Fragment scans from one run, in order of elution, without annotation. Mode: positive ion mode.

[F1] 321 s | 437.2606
strong (>30%): 339.279 154.987 98.955
medium (5-30%): 340.283 265.238 135.092 247.227 172.999 95.056 121.075

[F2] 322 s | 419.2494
strong (>30%): 154.988 98.955
medium (5-30%): 121.075 135.091 95.056 265.237 109.073 81.038 247.227
weak (<5%): 105.042

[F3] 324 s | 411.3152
strong (>30%): 130.024
medium (5-30%): 147.052 84.013 129.040 131.027 101.042 83.029

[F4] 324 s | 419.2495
strong (>30%): 154.987 98.955
medium (5-30%): 95.056 121.075 135.092 155.994 247.227 109.071 265.238 417.294

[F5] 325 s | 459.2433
strong (>30%): 459.242 339.280 194.983
medium (5-30%): 340.283 120.939 379.274 456.284 305.236 441.230 457.225

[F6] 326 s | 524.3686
strong (>30%): 184.053
medium (5-30%): 104.078 524.368 185.056

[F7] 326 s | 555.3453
strong (>30%): 130.024 118.041 147.053 174.054 552.356 184.055
medium (5-30%): 331.214 164.053 553.357 182.062

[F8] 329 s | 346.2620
strong (>30%): 346.261
medium (5-30%): 317.168 335.177
weak (<5%): 130.976 318.171 339.204 107.058 95.055 109.069 98.947

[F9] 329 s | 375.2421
strong (>30%): 375.241
medium (5-30%): 130.975 317.168 318.170 335.181 336.184
weak (<5%): 167.000 93.039 148.990 107.057

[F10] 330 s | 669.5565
strong (>30%): 184.053 346.261
medium (5-30%): 347.266 335.128 375.241 319.215 255.156 622.027 321.228
weak (<5%): 529.383

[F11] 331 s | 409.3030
strong (>30%): 157.078 159.094 409.303 223.130 197.114 145.077 195.098 130.024 183.095 131.059

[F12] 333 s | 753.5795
strong (>30%): 388.275 671.524
medium (5-30%): 389.275 184.051 493.388 456.269 459.240 751.523 339.281 672.526

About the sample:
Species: Amanita pachycolea
Mass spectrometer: impact HD
Study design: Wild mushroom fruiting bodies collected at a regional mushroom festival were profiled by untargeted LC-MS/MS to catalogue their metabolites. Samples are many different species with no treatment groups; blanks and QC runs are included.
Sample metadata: extract: methanol; setting: wild collected, mushroom festival, rural; material: mushroom fruiting body tissue
Title: Mount Pisgah Mushrooms 2019 Samples
MassIVE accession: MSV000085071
